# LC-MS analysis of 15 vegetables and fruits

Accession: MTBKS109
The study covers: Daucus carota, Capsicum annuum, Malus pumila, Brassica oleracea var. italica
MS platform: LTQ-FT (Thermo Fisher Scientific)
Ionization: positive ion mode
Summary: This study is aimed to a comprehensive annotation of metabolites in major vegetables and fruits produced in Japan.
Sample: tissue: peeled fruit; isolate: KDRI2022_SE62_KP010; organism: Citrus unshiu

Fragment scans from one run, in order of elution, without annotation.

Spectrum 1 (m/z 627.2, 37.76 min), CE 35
319.1	100
463.1	18
465.2	39
480.4	14
481.1	40
488.7	12
528.1	13
530.4	11
540.6	12
546.0	9
558.2	9
590.0	15
590.8	11
591.5	11
599.6	16
608.2	75
609.3	91
613.8	16

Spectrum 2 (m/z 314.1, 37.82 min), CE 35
161.0	5
193.0	100

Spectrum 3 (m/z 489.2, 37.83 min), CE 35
222.8	7
227.2	9
245.1	8
285.1	6
327.2	10
342.3	10
351.9	6
374.2	14
387.0	7
414.1	13
427.3	100
428.4	6
429.3	25
440.4	10
445.2	13
446.6	7
453.1	16
471.3	36

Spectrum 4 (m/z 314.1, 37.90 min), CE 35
160.9	6
193.0	100

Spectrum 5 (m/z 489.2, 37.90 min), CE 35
223.1	5
227.0	16
245.0	15
285.0	7
327.3	8
329.3	7
342.3	6
345.3	10
374.3	28
414.4	6
427.3	100
428.3	10
429.3	18
445.2	6
470.7	10
471.3	45
477.7	6
480.2	6

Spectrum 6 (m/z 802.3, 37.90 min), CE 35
313.9	100
330.2	6
435.2	3
471.1	6
489.2	3
494.4	3
577.4	3
633.6	3
640.3	9
658.2	3
669.3	4
701.3	4
743.0	5
744.8	3
754.7	4
776.6	4
783.3	5
784.3	15

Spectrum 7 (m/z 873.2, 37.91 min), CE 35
317.2	39
359.1	2
463.1	2
479.1	42
547.1	3
565.1	11
625.0	5
711.0	10
727.0	100
767.6	2

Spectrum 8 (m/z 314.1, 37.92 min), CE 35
161.0	4
161.9	4
193.0	40
194.1	100
228.0	3
297.1	5

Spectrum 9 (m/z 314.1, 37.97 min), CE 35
161.0	6
193.0	100

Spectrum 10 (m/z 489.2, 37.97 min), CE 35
217.1	11
223.1	7
227.1	36
245.1	19
282.3	7
285.2	11
327.4	11
329.0	8
345.3	21
356.2	10
374.2	52
387.4	13
427.3	100
428.4	18
429.3	18
444.6	7
471.2	77
480.4	11

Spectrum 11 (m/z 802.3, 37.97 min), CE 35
313.9	100
471.1	3
489.1	4
639.4	2
670.2	2
757.1	2
783.4	5
784.3	4

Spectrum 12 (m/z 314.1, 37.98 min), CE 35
160.9	4
162.0	6
193.0	47
194.1	100
228.1	3
297.1	2

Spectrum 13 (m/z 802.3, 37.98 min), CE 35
313.9	100
315.0	15
453.3	3
464.4	6
471.3	11
488.9	5
504.4	3
533.6	4
556.5	5
585.9	4
656.4	6
657.3	5
684.2	4
686.4	6
744.2	8
762.1	9
784.4	15
785.5	5

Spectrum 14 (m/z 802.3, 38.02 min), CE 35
313.9	100
471.1	4
489.0	2
783.1	3
784.2	4

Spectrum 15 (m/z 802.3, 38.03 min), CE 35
313.9	100
314.9	7
471.1	9
486.3	3
488.0	4
489.3	5
556.4	4
557.4	3
621.4	4
641.0	4
657.4	9
698.3	3
707.9	3
737.9	4
743.2	3
753.5	4
767.3	3
785.4	2

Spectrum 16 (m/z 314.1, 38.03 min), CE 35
160.9	3
162.0	4
193.0	37
194.0	100
228.1	3
297.0	5

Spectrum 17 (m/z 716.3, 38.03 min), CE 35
223.0	5
313.9	84
384.9	8
403.2	5
498.2	7
552.7	5
554.2	11
582.2	4
593.4	5
611.2	9
639.7	5
667.7	4
672.4	4
678.3	6
679.2	4
697.3	49
698.0	100
698.6	6

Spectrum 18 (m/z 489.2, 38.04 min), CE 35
227.1	40
230.1	93
245.2	40
276.2	100
320.2	31
329.2	18
357.2	22
358.4	54
374.4	32
375.2	50
387.3	30
399.9	24
427.3	21
428.2	62
452.5	31
471.8	49
473.5	23
478.5	23

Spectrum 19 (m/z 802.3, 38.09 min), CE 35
313.9	100
314.8	6
486.5	3
488.9	4
495.2	3
553.2	3
556.3	3
557.2	3
585.6	3
637.1	3
638.7	3
641.1	3
712.0	4
722.1	3
729.5	3
737.2	2
761.4	3
784.2	3

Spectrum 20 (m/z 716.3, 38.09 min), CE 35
223.1	5
268.3	4
313.4	6
314.1	44
385.1	5
470.2	4
480.2	3
485.3	4
498.3	14
553.2	4
583.3	6
593.3	10
611.4	18
631.5	5
654.9	4
680.4	3
697.3	17
698.1	100

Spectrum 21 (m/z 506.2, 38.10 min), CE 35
205.2	19
223.1	26
228.1	12
260.2	11
279.3	24
325.4	10
367.1	10
375.2	15
391.1	15
401.1	14
435.1	10
451.8	14
470.8	36
471.5	12
478.4	13
484.3	19
488.2	100
489.2	27

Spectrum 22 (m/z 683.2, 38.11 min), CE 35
193.0	20
208.0	100
313.9	73
344.2	4
368.9	4
369.5	8
370.1	45
423.4	4
508.1	5
520.4	28
521.4	6
535.6	3
606.5	4
626.0	4
659.2	5
664.3	15
665.3	6
666.0	4

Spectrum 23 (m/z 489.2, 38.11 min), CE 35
227.2	17
228.0	11
230.1	34
245.3	26
246.2	16
261.2	10
276.1	100
276.9	15
306.4	10
313.3	12
342.5	13
343.4	13
374.4	19
375.3	59
415.3	15
427.2	12
472.2	40
473.4	27

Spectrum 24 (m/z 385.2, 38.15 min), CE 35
155.0	11
205.1	7
223.1	45
229.3	7
231.1	9
240.2	8
247.0	8
254.0	32
268.1	44
296.1	6
314.6	5
325.1	10
327.4	5
334.2	7
339.2	9
349.2	6
367.0	100
376.2	7

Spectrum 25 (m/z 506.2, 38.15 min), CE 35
205.1	13
223.0	82
228.3	14
245.0	13
279.1	67
344.3	25
375.5	30
391.2	52
411.5	15
413.7	15
419.3	14
432.4	35
452.9	36
470.3	40
471.1	50
488.1	100
489.2	35
497.3	23

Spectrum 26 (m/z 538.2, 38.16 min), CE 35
160.0	11
177.9	8
254.2	17
272.1	100
520.2	13

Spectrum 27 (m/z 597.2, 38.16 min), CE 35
289.1	38
331.1	32
348.2	16
399.4	9
417.1	9
433.2	48
435.0	100
451.1	89
475.1	17
477.3	13
531.3	12
543.0	12
553.4	19
554.1	13
561.2	20
578.3	29
579.2	60
584.4	9

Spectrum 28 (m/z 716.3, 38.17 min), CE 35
313.5	10
314.1	51
470.3	10
480.3	12
485.4	6
492.1	6
498.3	31
553.2	11
554.4	8
569.3	8
575.4	9
593.4	10
611.5	34
629.8	7
680.4	6
696.4	10
697.3	25
698.0	100

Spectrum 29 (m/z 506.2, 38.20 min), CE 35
163.1	12
205.1	21
223.1	92
231.0	24
247.3	13
248.9	29
260.3	32
279.1	91
291.0	14
389.5	12
391.2	46
452.8	20
470.4	23
471.2	53
474.0	12
477.0	16
479.3	11
488.3	100

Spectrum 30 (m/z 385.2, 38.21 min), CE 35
133.8	19
205.1	16
222.9	61
226.0	14
231.2	24
247.2	11
254.0	60
268.1	37
310.6	9
313.3	14
318.8	11
339.3	9
340.6	9
349.2	18
366.4	31
367.1	100
368.0	10
375.9	18

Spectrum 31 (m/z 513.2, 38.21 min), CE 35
212.9	9
247.0	13
251.1	7
265.2	48
285.1	8
365.3	12
399.0	7
467.4	12
468.3	9
469.4	100
477.2	19
478.7	11
494.8	14
495.4	61
496.2	14
499.0	7
504.0	7
504.7	10

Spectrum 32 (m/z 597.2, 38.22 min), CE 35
289.1	33
348.2	17
399.2	10
415.0	14
417.1	19
433.2	21
435.0	100
451.0	60
458.9	17
477.2	14
482.1	15
531.3	16
543.1	11
546.2	12
553.7	16
561.1	31
578.2	38
579.2	46

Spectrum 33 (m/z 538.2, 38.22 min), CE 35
159.9	9
178.0	7
254.1	11
272.1	100
405.3	2
433.3	4
500.2	2
519.3	4
520.3	17
526.8	3

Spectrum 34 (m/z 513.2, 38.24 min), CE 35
201.1	10
235.3	7
246.9	13
251.1	7
265.1	28
291.2	9
385.5	5
390.3	6
397.8	5
400.7	5
423.3	6
449.2	13
451.3	10
468.2	9
469.4	83
489.4	5
495.2	100
496.2	16

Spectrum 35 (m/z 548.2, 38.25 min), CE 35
247.0	6
265.1	19
309.3	2
367.3	2
385.2	6
386.2	6
458.1	4
472.2	3
473.3	2
477.2	11
495.0	71
495.7	2
498.1	2
512.3	17
513.0	100
529.2	8
530.2	15
530.9	5

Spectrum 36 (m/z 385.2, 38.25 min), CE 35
133.9	10
155.0	10
205.1	8
223.1	22
229.0	12
231.2	9
241.9	9
254.2	58
268.2	8
286.3	7
295.2	17
313.2	9
339.3	14
343.2	15
349.1	10
366.5	12
367.2	100
375.9	7

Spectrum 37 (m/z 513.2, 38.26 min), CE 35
213.2	22
248.1	29
253.2	19
266.2	31
270.3	17
298.3	18
366.5	26
383.3	42
398.8	26
401.2	24
422.3	21
427.3	23
439.0	21
470.3	36
478.1	49
496.1	100
498.9	26
504.7	26

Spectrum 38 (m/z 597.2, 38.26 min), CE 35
289.2	56
344.1	17
348.2	26
417.2	15
433.1	44
434.2	23
435.2	100
451.0	71
459.3	24
475.1	21
525.2	17
531.3	20
552.4	22
553.4	18
561.0	32
578.5	18
579.2	100
584.3	15

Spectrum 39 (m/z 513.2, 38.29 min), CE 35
175.1	7
187.1	8
213.0	13
229.1	7
231.0	9
247.0	18
251.2	14
265.1	100
303.4	6
365.1	7
417.4	6
423.0	10
455.9	22
469.4	79
477.2	24
495.1	70
496.1	9
504.3	15

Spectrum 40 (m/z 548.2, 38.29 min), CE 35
247.2	5
265.1	20
384.4	2
385.3	2
457.5	2
458.2	3
477.1	13
494.5	9
495.2	83
512.4	28
513.0	100
529.3	4
530.5	14

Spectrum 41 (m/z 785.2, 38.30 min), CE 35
302.0	3
317.1	100
359.2	10
461.3	4
479.1	72
521.0	2
605.2	8
622.7	3
623.3	11
639.4	2
767.2	3

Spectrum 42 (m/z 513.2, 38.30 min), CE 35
213.1	11
229.1	12
247.0	13
248.0	17
251.2	9
265.1	34
266.1	40
286.0	17
379.6	13
439.3	9
447.1	12
452.2	13
456.4	10
470.3	13
478.0	41
496.0	100
497.2	17
505.2	22

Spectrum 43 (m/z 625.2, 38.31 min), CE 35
479.1	5
487.1	38
504.7	2
505.3	10
511.3	3
529.3	4
541.2	12
553.3	8
559.3	11
571.3	9
588.5	3
589.2	29
607.1	100

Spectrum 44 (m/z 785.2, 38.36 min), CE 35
302.1	2
317.1	100
359.3	12
461.1	3
479.1	68
605.2	7
623.1	15
767.2	3

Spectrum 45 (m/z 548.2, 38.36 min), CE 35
247.1	5
265.2	13
476.6	2
477.2	8
494.6	11
495.2	52
512.9	100
529.3	2
530.4	11

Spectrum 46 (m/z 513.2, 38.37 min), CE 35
213.0	10
231.1	9
247.2	15
248.2	19
251.2	7
265.1	28
266.1	43
301.2	8
342.4	13
398.2	9
467.8	6
469.2	16
470.3	25
476.9	12
478.1	44
496.0	100
504.7	9
505.6	18

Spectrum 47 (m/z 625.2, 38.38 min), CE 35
487.1	37
505.2	12
511.2	4
529.2	4
541.1	15
553.3	6
559.2	12
571.2	9
589.2	29
607.1	100

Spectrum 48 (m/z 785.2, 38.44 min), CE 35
302.1	3
317.1	100
359.2	11
461.1	4
479.1	67
605.2	8
623.1	14

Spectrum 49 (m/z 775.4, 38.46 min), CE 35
245.2	100
303.1	4
510.4	3
594.5	2
613.4	4
620.8	3
641.3	3
642.3	6
660.2	8
670.1	3
682.9	3
693.5	12
728.9	2
735.2	3
747.4	4
756.3	4
757.5	9
763.0	11

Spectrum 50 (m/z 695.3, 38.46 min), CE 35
533.3	100

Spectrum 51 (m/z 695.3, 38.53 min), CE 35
533.3	100

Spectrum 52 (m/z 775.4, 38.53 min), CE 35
245.2	100
560.8	4
641.2	3
685.4	9
686.4	4
692.4	6
693.2	5
698.2	6
715.8	3
726.6	5
735.3	3
739.6	14
741.0	4
756.4	5
757.0	4
761.4	6
763.9	5
765.4	3

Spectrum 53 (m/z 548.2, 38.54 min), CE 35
265.0	17
266.2	7
378.3	3
386.4	6
387.3	6
388.3	5
416.2	4
477.0	7
478.2	6
492.1	3
495.0	38
496.0	48
502.8	3
511.4	4
512.9	100
514.0	79
530.2	21
531.3	26

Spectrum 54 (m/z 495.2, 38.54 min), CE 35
146.9	10
157.2	11
161.1	13
173.0	16
185.1	11
187.2	12
189.2	9
201.0	15
211.0	12
213.0	11
217.2	11
229.1	11
230.9	11
247.0	100
265.2	31
364.4	11
476.6	22
477.3	84

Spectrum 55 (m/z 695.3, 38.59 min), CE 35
533.3	100

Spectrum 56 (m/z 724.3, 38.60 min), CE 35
217.0	6
274.0	2
308.2	4
311.1	12
329.1	29
364.1	4
440.2	6
458.2	100
595.2	2
706.2	6

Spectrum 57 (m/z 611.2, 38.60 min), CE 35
287.1	39
303.0	11
430.4	11
445.1	16
448.3	13
449.1	44
464.7	18
473.0	12
476.8	11
477.4	14
495.2	43
505.6	10
557.0	23
575.2	48
592.3	86
593.1	100
601.8	16
602.4	12

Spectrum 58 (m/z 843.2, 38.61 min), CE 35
287.0	23
535.1	100
577.2	14
625.3	11
652.2	14
664.7	14
681.3	16
696.7	13
697.4	19
723.3	17
772.6	16
778.4	16
791.2	13
799.1	14
808.2	21
812.3	17
824.6	24
825.6	10

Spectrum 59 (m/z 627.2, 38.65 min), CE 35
319.2	54
332.2	11
361.0	36
425.3	12
429.2	17
447.2	22
463.2	66
464.6	13
465.2	100
481.0	98
489.3	10
505.1	20
506.7	16
572.5	9
573.3	22
591.0	43
608.2	36
609.2	44

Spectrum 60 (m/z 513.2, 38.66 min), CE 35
201.2	4
221.1	3
230.7	3
235.1	3
245.1	3
247.2	6
253.1	6
261.1	6
265.1	18
332.3	5
349.3	3
350.2	7
427.4	11
458.9	3
469.3	100
477.1	10
494.7	5
495.3	22

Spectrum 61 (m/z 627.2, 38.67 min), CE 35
319.2	18
362.0	30
380.3	25
444.6	23
466.1	22
506.3	19
513.6	18
524.4	76
539.5	15
542.2	20
550.1	26
560.5	16
586.1	15
592.6	41
609.3	22
610.3	100
611.4	15
619.2	16

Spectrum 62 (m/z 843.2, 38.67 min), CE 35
287.2	19
449.3	32
534.3	24
535.2	89
602.8	23
640.3	14
651.0	18
680.8	48
697.1	100
723.4	20
763.9	17
794.9	15
798.0	16
806.7	16
809.4	28
821.8	21
824.5	35
825.5	24

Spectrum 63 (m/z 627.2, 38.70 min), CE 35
281.1	9
319.1	52
343.1	7
361.0	23
425.1	10
429.1	14
447.0	15
463.0	62
465.1	100
481.0	85
505.0	17
506.6	8
507.3	9
555.1	7
573.2	10
591.2	26
608.3	13
609.1	15

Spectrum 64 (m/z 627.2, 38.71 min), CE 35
319.1	40
320.2	16
361.2	19
362.3	20
428.4	22
448.2	23
463.5	19
464.2	46
465.2	18
466.2	100
480.8	13
482.1	63
524.2	39
582.4	13
592.0	43
609.7	50
610.5	33
611.4	15

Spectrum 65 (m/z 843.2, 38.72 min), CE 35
287.2	30
534.1	61
535.2	97
650.2	14
677.2	12
678.7	27
680.3	31
681.3	45
690.1	13
696.0	21
697.1	100
706.9	13
712.5	24
761.6	14
764.0	12
767.4	11
777.1	17
824.2	20

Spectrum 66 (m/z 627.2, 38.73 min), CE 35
343.0	38
464.6	47
465.3	100
467.2	48
482.6	61
498.3	28
507.4	59
513.4	28
543.3	29
552.6	29
556.0	38
573.9	49
590.3	33
591.6	42
593.2	54
610.6	32
611.3	46
616.6	27

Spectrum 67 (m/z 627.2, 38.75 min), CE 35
315.1	7
319.2	41
343.0	6
361.1	34
385.1	6
425.2	11
429.2	7
445.2	11
447.1	17
463.2	56
465.0	75
480.9	100
489.2	9
505.0	21
507.1	11
573.1	16
591.1	28
609.0	26

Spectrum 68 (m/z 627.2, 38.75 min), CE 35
319.1	54
361.1	27
425.2	11
429.1	13
447.0	16
463.2	69
465.1	92
480.9	100
489.2	8
505.1	33
506.4	8
507.1	8
524.4	10
542.3	8
573.1	16
591.0	44
609.0	45
610.2	8

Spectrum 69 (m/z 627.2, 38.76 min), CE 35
320.2	35
321.3	36
417.2	32
427.3	32
446.4	40
449.3	38
467.3	67
481.5	78
483.0	100
489.3	54
496.9	32
505.0	40
506.3	39
514.3	34
525.4	36
567.5	48
585.6	39
611.0	56

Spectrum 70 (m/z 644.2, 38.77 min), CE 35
257.3	27
320.4	34
336.6	21
396.2	100
438.1	31
474.5	31
487.5	34
537.2	39
540.1	41
558.6	25
568.4	33
590.3	47
600.7	82
604.2	58
609.5	21
625.4	23
626.2	25
628.9	24

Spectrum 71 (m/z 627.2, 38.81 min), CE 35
362.0	30
363.0	25
464.2	29
481.0	22
482.9	33
506.3	38
507.4	44
514.7	52
524.4	65
525.4	52
537.2	32
542.0	32
543.4	34
572.9	24
585.7	23
592.2	29
593.2	55
611.3	100

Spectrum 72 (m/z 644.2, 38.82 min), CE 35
290.9	24
316.0	31
335.2	49
336.5	65
337.6	42
359.8	46
396.2	42
399.5	42
474.7	37
476.3	41
486.4	22
496.5	33
527.5	23
530.3	25
581.1	23
600.4	100
618.7	32
630.4	74

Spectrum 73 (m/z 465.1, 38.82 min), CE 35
195.0	19
219.1	13
245.1	8
263.1	60
281.1	65
299.1	51
315.2	11
319.2	9
325.2	7
343.2	22
361.0	56
367.2	8
385.1	16
401.2	10
411.1	15
419.1	7
429.1	67
447.1	100

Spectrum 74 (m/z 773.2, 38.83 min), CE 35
303.2	23
314.2	100
453.2	18
465.2	26
489.1	21
557.0	37
575.0	24
580.8	17
593.3	18
610.7	37
620.5	19
625.9	26
627.0	33
633.3	18
655.8	20
736.7	28
738.4	22
755.0	38
